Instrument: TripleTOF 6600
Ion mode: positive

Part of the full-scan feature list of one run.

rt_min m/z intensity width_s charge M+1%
0.54 403.231 1.1e3 3 - -
0.57 255.153 1.2e3 4 - -
0.63 1017.293 8.1e3 6 - -
0.63 1157.831 7.7e3 5 1 96
0.63 1010.299 6.7e3 9 1 27
0.63 1156.832 6.3e3 6 - -
0.63 1061.807 4.5e3 5 - -
0.63 1105.323 4.3e3 6 1 34
0.63 1158.329 3.9e3 6 2 191
0.63 1155.833 3.6e3 6 - -
0.63 1157.332 3.3e3 7 - -
0.63 1110.817 2.9e3 5 1 72
0.63 1060.809 2.9e3 6 - -
0.63 1109.817 2.5e3 6 - -
0.63 1117.306 2.3e3 6 1 24
0.63 1062.307 2.3e3 6 2 207
0.63 967.781 2.0e3 6 1 75
0.63 966.783 2.0e3 9 - -
0.63 1108.820 1.9e3 6 - -
0.63 1154.834 1.6e3 5 - -
0.63 1022.284 1.6e3 6 1 24
0.63 1015.793 1.6e3 6 1 59
0.63 1061.309 1.6e3 6 - -
0.63 965.784 1.5e3 9 - -
0.63 1014.794 1.3e3 6 - -
0.63 1013.795 1.0e3 9 - -
0.64 252.101 9.5e3 9 - -
0.64 541.168 9.3e3 8 1 11
0.64 349.122 7.9e3 9 1 8
0.64 446.143 4.5e3 9 1 10
0.64 735.211 1.8e3 9 1 15
0.64 450.216 1.6e3 4 1 18
0.64 254.097 1.5e3 9 - -
0.65 819.158 8.2e3 3 1 13
0.65 1106.232 5.7e3 3 - -
0.65 1011.205 5.7e3 3 - -
0.65 914.183 5.6e3 3 1 17
0.65 724.134 5.5e3 3 1 11
0.65 629.109 4.7e3 3 - -
0.65 1009.207 4.5e3 3 1 21
0.65 817.161 3.9e3 3 1 18
0.65 627.111 3.8e3 3 - -
0.65 1104.231 3.6e3 3 1 22
0.65 1108.234 3.4e3 3 - -
0.65 722.136 3.3e3 3 - -
0.65 532.087 3.2e3 3 - -
0.65 534.083 3.1e3 3 - -
0.65 1199.256 2.9e3 3 - -
0.65 918.180 2.8e3 3 - -
0.65 823.158 2.7e3 3 - -
0.65 912.184 2.3e3 3 - -
0.65 631.105 2.3e3 3 - -
0.65 200.072 2.0e3 3 - -
0.65 247.014 1.9e3 3 - -
0.65 437.062 1.8e3 3 - -
0.65 1007.209 1.6e3 3 - -
0.65 439.059 1.2e3 3 - -
0.65 517.306 1.2e3 3 - -
0.65 1102.234 1.2e3 3 1 27
0.67 447.253 4.4e3 3 1 23
0.67 406.183 2.4e3 3 - -
0.67 501.311 1.6e3 3 - -
0.67 330.069 1.5e3 6 - -
0.68 204.103 5.6e3 3 1 15
0.71 663.045 1.1e3 7 1 22
0.71 882.203 1.0e3 6 1 23
0.72 595.131 1.2e3 8 1 20
0.74 656.379 6.3e3 4 1 33
0.74 424.157 2.8e3 3 - -
0.75 618.942 5.8e3 5 1 46
0.75 635.250 3.6e3 3 1 24
0.75 365.110 2.5e3 3 1 14
0.75 328.694 1.7e3 3 2 36
0.75 685.394 1.1e3 3 1 37
0.76 251.195 6.2e3 4 1 12
0.79 457.248 4.0e3 8 1 24
0.79 160.132 2.8e3 3 1 11
0.79 705.383 2.1e3 4 1 36
0.79 353.197 1.4e3 3 2 35
0.79 206.119 1.3e3 3 - -
0.82 265.123 1.4e3 14 1 22
0.83 267.112 1.4e3 12 1 12
0.83 281.097 1.0e3 12 1 15
0.85 317.077 8.6e3 13 1 9
0.85 144.061 2.2e3 12 1 5
0.86 368.193 8.7e3 3 2 37
0.86 462.253 7.5e3 3 1 21
0.86 735.377 6.7e3 4 1 35
0.86 206.032 3.8e3 12 - -
0.86 245.798 2.7e3 3 3 32
0.86 187.142 2.2e3 4 1 9
0.86 231.631 1.7e3 4 - -
0.86 757.358 1.6e3 3 1 36
0.86 484.234 1.2e3 3 - -
0.88 160.026 1.4e3 12 - -
0.89 131.928 2.9e3 13 1 6
0.89 431.258 2.3e3 3 - -
0.89 250.058 2.0e3 4 - -
0.89 439.272 1.5e3 3 - -
0.89 253.961 1.4e3 10 1 9
0.90 206.119 8.8e3 4 1 13
0.90 288.201 5.4e3 3 1 15
0.90 570.238 4.7e3 3 1 33
0.90 175.117 1.1e3 3 - -
0.92 319.137 2.3e3 3 - -
0.93 196.003 2.3e3 11 1 7
0.93 289.002 1.6e3 2 - -
0.94 183.900 4.8e3 4 1 8
0.94 177.956 3.0e3 5 - -
0.94 193.928 3.0e3 4 - -
0.94 167.927 2.7e3 3 - -
0.94 260.925 2.6e3 3 - -
0.94 246.944 2.6e3 3 - -
0.94 262.922 2.6e3 3 - -
0.94 169.924 1.6e3 3 - -
0.94 244.948 1.6e3 3 - -
0.94 210.967 1.6e3 7 - -
0.94 228.970 1.3e3 3 - -
0.94 248.939 1.3e3 3 - -
0.94 195.926 1.2e3 4 - -
0.94 179.953 1.1e3 4 - -
0.94 290.998 1.0e3 4 - -
0.97 384.018 2.3e3 3 - -
0.97 398.004 2.1e3 3 - -
0.97 211.107 1.7e3 4 - -
0.97 382.028 1.4e3 4 1 26
0.99 439.216 9.3e3 3 1 24
0.99 356.956 8.0e3 7 1 20
0.99 647.403 2.9e3 3 - -
0.99 624.982 2.3e3 6 1 32
0.99 355.949 1.6e3 14 - -
0.99 640.952 1.6e3 4 - -
0.99 485.209 1.6e3 3 - -
0.99 312.994 1.1e3 4 - -
0.99 883.062 1.1e3 7 - -
1.00 294.022 8.2e3 3 2 21
1.00 859.095 7.0e3 5 1 32
1.00 858.215 6.6e3 3 - -
1.00 891.033 5.7e3 4 1 30
1.00 821.144 5.4e3 3 - -
1.00 875.064 5.3e3 4 1 45
1.00 278.047 4.9e3 3 2 38
1.00 890.028 4.2e3 3 - -
1.00 380.028 4.0e3 7 - -
1.00 266.235 3.2e3 4 - -
1.00 582.032 3.2e3 4 1 33
1.00 320.979 3.2e3 4 - -
1.00 907.005 3.0e3 3 1 36
1.00 861.079 2.9e3 6 1 29
1.00 279.042 2.8e3 3 - -
1.00 585.036 2.6e3 3 - -
1.00 591.031 2.4e3 3 - -
1.00 843.125 2.2e3 5 1 33
1.00 231.040 2.0e3 6 - -
1.00 575.053 1.9e3 4 - -
1.00 293.519 1.9e3 3 - -
1.00 912.010 1.5e3 6 - -
1.00 213.029 1.4e3 4 - -
1.00 845.104 1.4e3 5 - -
1.00 874.056 1.4e3 4 - -
1.00 906.004 1.3e3 3 - -
1.00 621.999 1.2e3 4 - -
1.00 896.042 1.1e3 7 - -
1.00 132.064 1.1e3 120 - -
1.01 646.080 8.0e3 3 1 24
1.01 609.014 7.3e3 6 1 27
1.01 645.075 6.1e3 4 - -
1.01 630.110 4.6e3 4 1 29
1.01 616.122 4.5e3 5 1 15
1.01 897.044 3.5e3 7 1 36
1.01 608.009 3.2e3 6 - -
1.01 614.135 2.7e3 3 1 42
1.01 928.985 1.7e3 6 1 42
1.01 704.118 1.0e3 4 1 69
1.03 410.103 3.8e3 8 1 31
1.03 412.093 3.7e3 7 1 13
1.03 881.077 3.6e3 6 - -
1.03 579.057 3.5e3 7 - -
1.03 364.055 2.8e3 8 - -
1.03 599.057 2.6e3 13 1 30
1.03 441.046 2.4e3 13 - -
1.03 913.015 2.3e3 6 1 45
1.03 439.074 2.0e3 4 - -
1.03 865.108 1.7e3 7 1 57
1.03 477.022 1.6e3 8 - -
1.03 919.025 1.6e3 7 1 56
1.03 667.055 1.4e3 5 - -
1.03 903.056 1.3e3 14 - -
1.03 629.988 1.2e3 17 - -
1.03 601.037 1.0e3 14 1 37
1.04 293.241 3.2e3 5 - -
1.04 500.242 2.0e3 3 - -
1.04 630.994 1.5e3 14 1 60
1.04 464.034 1.4e3 9 - -
1.05 311.025 3.5e3 10 1 12
1.05 615.024 1.7e3 15 1 45
1.07 317.077 3.4e3 5 - -
1.07 448.062 2.2e3 10 - -
1.07 421.179 1.7e3 4 - -
1.08 206.032 2.5e3 7 - -
1.08 618.942 2.1e3 6 1 54
1.10 118.085 1.3e3 26 - -
1.10 297.483 1.3e3 4 3 45
1.10 445.721 1.1e3 3 - -
1.11 316.119 2.1e3 4 1 20
1.12 160.131 4.5e3 5 1 8
1.12 299.072 3.3e3 26 - -
1.12 141.957 3.2e3 10 1 8
1.12 263.195 2.0e3 6 - -
1.12 290.114 1.4e3 4 - -
1.12 326.995 1.1e3 12 - -
1.12 202.178 1.0e3 4 - -
1.15 526.293 3.3e3 13 1 37
1.15 153.007 3.2e3 5 - -
1.15 182.079 2.7e3 4 - -
1.15 165.053 2.2e3 3 - -
1.15 624.981 2.1e3 5 - -
1.15 361.983 1.8e3 14 - -
1.15 214.976 1.6e3 5 - -
1.15 312.995 1.4e3 4 - -
1.15 136.074 1.3e3 4 - -
1.15 659.949 1.3e3 4 - -
1.15 162.013 1.2e3 6 - -
1.15 335.035 1.1e3 13 1 22
1.15 144.002 1.1e3 5 - -
1.17 859.095 6.8e3 9 1 37
1.17 843.125 2.1e3 3 - -
1.17 845.105 1.7e3 12 - -
1.17 640.952 1.3e3 4 - -
1.18 285.863 9.4e3 7 - -
1.18 489.939 7.7e3 7 1 15
1.18 433.179 7.3e3 3 1 19
1.18 320.980 6.8e3 10 - -
1.18 473.961 5.0e3 5 - -
1.18 269.891 3.6e3 13 - -
1.18 279.045 3.3e3 9 2 19
1.18 460.766 3.0e3 3 - -
1.18 608.008 2.7e3 12 - -
1.18 295.022 2.3e3 7 - -
1.18 141.461 2.1e3 3 - -
1.18 913.011 2.0e3 11 1 44
1.18 630.108 1.9e3 9 - -
1.18 253.913 1.9e3 9 - -
1.18 454.823 1.8e3 5 - -
1.18 284.129 1.8e3 3 - -
1.18 275.834 1.8e3 3 - -
1.18 245.976 1.6e3 5 - -
1.18 302.969 1.6e3 10 - -
1.18 896.038 1.3e3 3 - -
1.18 898.041 1.2e3 5 - -
1.18 816.191 1.2e3 7 - -
1.18 944.956 1.1e3 2 - -
1.18 302.865 1.1e3 8 - -
1.18 287.863 1.1e3 3 - -
1.19 504.902 9.6e3 6 - -
1.19 297.380 9.3e3 3 - -
1.19 475.951 8.9e3 6 - -
1.19 891.034 8.2e3 8 - -
1.19 286.537 7.7e3 7 2 25
1.19 204.913 7.4e3 3 - -
1.19 890.027 6.5e3 7 - -
1.19 875.060 6.3e3 9 - -
1.19 207.921 6.2e3 5 - -
1.19 237.485 4.5e3 6 2 24
1.19 646.078 4.1e3 7 1 17
1.19 645.074 3.2e3 7 - -
1.19 278.547 3.1e3 7 - -
1.19 430.849 3.0e3 3 - -
1.19 470.796 3.0e3 3 - -
1.19 289.391 2.8e3 3 - -
1.19 874.056 2.4e3 7 - -
1.19 441.794 2.3e3 3 - -
1.19 616.119 2.3e3 6 1 24
1.19 714.940 1.9e3 7 - -
1.19 212.899 1.9e3 3 - -
1.19 862.075 1.7e3 7 - -
1.19 614.136 1.6e3 8 - -
1.19 168.911 1.5e3 4 - -
1.19 596.029 1.4e3 7 - -
1.19 213.919 1.4e3 3 - -
1.19 140.917 1.3e3 4 - -
1.19 469.787 1.2e3 3 - -
1.19 253.460 1.2e3 6 - -
1.19 553.363 1.2e3 7 - -
1.21 582.031 8.0e3 6 1 32
1.21 266.234 7.8e3 6 - -
1.21 591.029 6.5e3 6 1 29
1.21 907.004 6.0e3 7 1 54
1.21 231.039 5.3e3 6 1 11
1.21 185.366 5.2e3 4 - -
1.21 877.052 3.4e3 7 1 25
1.21 213.029 3.1e3 6 - -
1.21 146.126 1.5e3 3 - -
1.21 595.033 1.4e3 7 - -
1.21 531.452 1.3e3 4 - -
1.21 689.838 1.2e3 4 - -
1.21 293.024 1.1e3 7 - -
1.21 248.280 1.0e3 6 - -
1.22 585.037 9.5e3 6 - -
1.22 858.217 9.0e3 5 1 36
1.22 852.079 8.4e3 5 - -
1.22 799.165 3.9e3 4 - -
1.22 841.108 3.2e3 5 - -
1.22 640.238 2.5e3 4 - -
1.22 843.116 2.1e3 7 - -
1.22 896.159 1.9e3 6 - -
1.22 848.080 1.1e3 4 - -
1.23 302.140 7.6e3 4 1 10
1.23 906.002 5.3e3 5 - -
1.23 861.077 4.4e3 8 - -
1.23 575.054 3.7e3 7 - -
1.23 892.035 2.5e3 8 1 68
1.23 322.980 1.4e3 10 - -
1.23 618.010 1.1e3 7 - -
1.23 307.039 1.1e3 14 - -
1.25 278.047 9.9e3 8 - -
1.25 876.059 2.7e3 7 - -
1.25 366.984 2.6e3 7 1 18
1.25 485.208 2.4e3 3 - -
1.25 293.520 1.8e3 6 - -
1.25 912.008 1.7e3 10 - -
1.25 622.004 1.2e3 12 - -
1.26 232.987 5.1e3 6 1 6
1.26 337.982 4.6e3 7 1 34
1.26 323.017 3.9e3 14 1 15
1.26 365.977 2.8e3 7 - -
1.26 578.078 2.4e3 4 - -
1.26 214.976 2.2e3 7 - -
1.26 230.948 1.5e3 6 - -
1.26 162.013 1.3e3 8 - -
1.26 381.033 1.2e3 5 - -
1.28 385.240 7.3e3 4 - -
1.28 272.157 5.1e3 4 - -
1.28 609.013 4.5e3 6 1 35
1.28 309.029 4.3e3 7 1 10
1.28 153.008 3.9e3 7 - -
1.28 188.120 3.2e3 4 - -
1.28 358.954 3.0e3 7 1 14
1.28 249.179 2.9e3 4 - -
1.28 624.979 2.3e3 4 - -
1.28 599.057 1.7e3 4 1 33
1.28 659.948 1.4e3 4 - -
1.28 248.959 1.3e3 7 - -
1.28 312.996 1.3e3 3 - -
1.28 355.949 1.3e3 8 - -
1.28 357.956 1.2e3 7 - -
1.28 217.009 1.1e3 9 - -
1.29 442.052 2.8e3 7 1 21
1.29 630.992 1.1e3 4 - -
1.29 144.002 1.1e3 9 - -
1.29 441.046 1.0e3 8 - -
1.30 426.080 4.2e3 11 1 16
1.30 304.156 1.6e3 4 - -
1.30 352.113 1.4e3 3 - -
1.30 410.104 1.1e3 8 - -
1.30 362.967 1.1e3 7 - -
1.36 187.142 6.9e3 5 1 10
1.36 215.636 4.7e3 4 - -
1.36 470.255 3.5e3 4 1 24
1.36 215.137 2.4e3 5 - -
1.36 216.136 2.3e3 4 - -
1.36 691.297 1.4e3 3 - -
1.36 243.614 1.4e3 4 - -
1.36 376.642 1.1e3 4 2 30
1.40 404.208 3.7e3 5 1 24
1.43 118.085 1.4e3 14 1 8
1.44 306.171 1.5e3 5 1 19
1.44 206.032 1.2e3 62 - -
1.47 131.928 6.5e3 11 1 6
1.47 256.175 4.1e3 4 1 14
1.47 459.809 2.8e3 3 1 14
1.47 477.820 2.6e3 3 1 42
1.47 616.947 2.0e3 3 1 42
1.47 559.895 2.0e3 3 1 44
1.47 463.804 1.9e3 4 1 35
1.47 143.957 1.8e3 56 - -
1.47 441.798 1.6e3 3 - -
1.47 445.793 1.3e3 3 1 32
1.47 460.808 1.2e3 6 - -
1.47 228.180 1.1e3 4 - -
1.47 277.858 1.1e3 4 - -
1.48 628.373 2.0e3 4 1 37
1.48 320.150 1.4e3 4 1 25
1.48 345.838 1.2e3 4 - -
1.50 244.164 8.9e3 6 1 13
1.50 246.402 6.5e3 5 - -
1.50 241.896 4.5e3 5 - -
1.50 237.639 4.4e3 5 - -
1.50 355.195 3.7e3 6 1 20
1.50 299.189 2.5e3 5 2 32
1.50 241.648 2.1e3 5 - -
1.50 321.862 2.0e3 5 - -
1.50 242.146 1.9e3 5 - -
1.50 317.199 1.9e3 6 1 16
1.50 237.888 1.8e3 5 - -
1.50 279.504 1.8e3 5 3 56
1.50 316.515 1.7e3 5 3 50
1.50 510.267 1.4e3 5 2 56
1.50 340.515 1.3e3 5 3 66
1.50 502.283 1.3e3 6 2 59
